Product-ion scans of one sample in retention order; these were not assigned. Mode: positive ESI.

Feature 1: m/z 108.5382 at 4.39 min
dominant [> 60 %]	98.5137 99.5314
major [25–60 %]	88.0242 90.5261 97.0263 97.5146 98.0164
minor [5–25 %]	89.5036 98.5960 108.5342

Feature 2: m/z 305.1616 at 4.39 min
dominant [> 60 %]	305.1584
minor [5–25 %]	153.0268 233.9029 242.9051 252.9095 258.9047 288.9248 303.1377 303.1818

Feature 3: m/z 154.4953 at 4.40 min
dominant [> 60 %]	133.9818
major [25–60 %]	113.9651 114.9704

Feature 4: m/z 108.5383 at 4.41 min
dominant [> 60 %]	79.0194 87.0027 88.0245 90.0090 97.0330 98.0261
major [25–60 %]	91.0251

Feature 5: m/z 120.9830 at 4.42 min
dominant [> 60 %]	84.9606
major [25–60 %]	102.9719
minor [5–25 %]	84.9875 85.9631 105.0690 120.9843
trace [≤ 5 %]	109.0248

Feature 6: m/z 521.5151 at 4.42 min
dominant [> 60 %]	507.4974
major [25–60 %]	177.1099 277.1016 507.9969
minor [5–25 %]	89.0599 133.0843 451.4973 498.4854 500.4915 519.3423

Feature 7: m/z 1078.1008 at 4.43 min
dominant [> 60 %]	157.0851
minor [5–25 %]	159.1037 251.1752 347.1997 578.5649 672.3098 801.6232 969.0781 985.9996 1007.9139

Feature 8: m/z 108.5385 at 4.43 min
dominant [> 60 %]	88.0046 88.0265 90.9543 97.0284 100.0366
major [25–60 %]	78.0015 89.9628 91.0266

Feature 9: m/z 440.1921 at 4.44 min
dominant [> 60 %]	253.9203 351.4061 367.0225
major [25–60 %]	186.9895 196.0810 214.1362 349.0074 395.1859 421.2531 440.1874

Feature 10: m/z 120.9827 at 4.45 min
dominant [> 60 %]	84.9607
major [25–60 %]	102.9718 120.9814

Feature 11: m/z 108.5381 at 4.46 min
dominant [> 60 %]	79.0164 88.0234 97.0335
major [25–60 %]	89.9646 90.9383 100.0301
minor [5–25 %]	89.8736

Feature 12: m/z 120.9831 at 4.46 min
dominant [> 60 %]	84.9606 102.9707
major [25–60 %]	120.9809
minor [5–25 %]	84.9830 102.0122

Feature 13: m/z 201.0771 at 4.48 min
dominant [> 60 %]	159.0601 163.9647 164.9222 182.9918 184.9730 194.9953

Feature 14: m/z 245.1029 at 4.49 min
dominant [> 60 %]	245.1002
minor [5–25 %]	193.9549 232.9241

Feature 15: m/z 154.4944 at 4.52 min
dominant [> 60 %]	133.9803
major [25–60 %]	124.9754 135.9632

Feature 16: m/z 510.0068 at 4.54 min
dominant [> 60 %]	133.0872 498.4906 507.4931
major [25–60 %]	175.0843 219.1154 230.9243 380.8445 386.4651 410.8535 447.2414

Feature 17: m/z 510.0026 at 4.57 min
dominant [> 60 %]	498.4888 507.5060
major [25–60 %]	247.9224 397.2943 404.1566 433.9445 467.1565 486.9097 504.0121 509.9952

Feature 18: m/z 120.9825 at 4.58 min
dominant [> 60 %]	84.9611
major [25–60 %]	102.9703 120.9820
minor [5–25 %]	85.9612 97.0080 102.0154
trace [≤ 5 %]	103.0559

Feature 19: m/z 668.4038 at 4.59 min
dominant [> 60 %]	668.3964
major [25–60 %]	103.0752
minor [5–25 %]	133.0884 336.1131 342.8596 360.0713 440.3032 453.9274 647.2534 666.4256

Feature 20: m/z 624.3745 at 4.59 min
dominant [> 60 %]	622.0290 624.3763
major [25–60 %]	133.0833 621.8965
minor [5–25 %]	134.0988 177.1156 315.7715 429.3421 439.3448 489.8394

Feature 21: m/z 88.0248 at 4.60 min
dominant [> 60 %]	79.0187 88.0225

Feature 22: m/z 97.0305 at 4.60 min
dominant [> 60 %]	78.9949

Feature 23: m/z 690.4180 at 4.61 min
dominant [> 60 %]	690.4105
minor [5–25 %]	103.0749 389.8891 445.8777 459.7782 467.0836 499.8145 508.4013 687.8986 688.3422

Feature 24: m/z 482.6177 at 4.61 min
dominant [> 60 %]	310.9172 480.9352
major [25–60 %]	103.0746 166.0880 177.1346 321.1284 410.8474 428.8486 448.8642 465.8732

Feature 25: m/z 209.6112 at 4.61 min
dominant [> 60 %]	200.1306
major [25–60 %]	98.9846 170.9597 177.0148 178.1366 191.1245 195.0516
minor [5–25 %]	152.0661 195.1043 201.9408

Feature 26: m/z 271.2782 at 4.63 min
dominant [> 60 %]	240.2323
minor [5–25 %]	183.1768 233.9680 234.9496 235.9514 239.0069 252.9599 254.2482 260.9193 261.0315

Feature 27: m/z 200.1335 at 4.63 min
dominant [> 60 %]	200.1299
major [25–60 %]	191.1246
minor [5–25 %]	95.9768 135.0075 143.1193 160.0241 193.1231
trace [≤ 5 %]	123.1147 142.0214 194.9684

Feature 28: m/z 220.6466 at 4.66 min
dominant [> 60 %]	200.1306 209.1338
minor [5–25 %]	145.0042 191.0694 191.1218 191.9446 200.2383 208.0496 212.9567 218.1421

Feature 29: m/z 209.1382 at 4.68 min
dominant [> 60 %]	209.1347
major [25–60 %]	128.9505 200.1376
minor [5–25 %]	149.0574 173.9351 176.9047 199.0948 207.0478
trace [≤ 5 %]	82.9067

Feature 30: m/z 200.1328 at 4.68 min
dominant [> 60 %]	126.0386 173.9972 191.9389
major [25–60 %]	140.9588 177.9571 181.0456 182.9841 191.1297
minor [5–25 %]	178.0626 178.9458

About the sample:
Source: Homo sapiens
Instrument: maXis
Preparation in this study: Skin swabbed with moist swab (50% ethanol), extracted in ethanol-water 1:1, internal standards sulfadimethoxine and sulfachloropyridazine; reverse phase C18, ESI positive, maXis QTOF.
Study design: Skin swabs from healthy women were analysed by LC-MS/MS to study chemical changes on facial skin relevant to a beauty product. Samples come from several skin sites (A and B series, sites 01-03) across panelists and plates, with blanks and a reference personal care product.
This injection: clinical group: healthy; extract: ethanol-water 1:1; method: C18 reverse phase, ESI positive, maXis; material: facial skin swab
Project: Shiseido skin samples
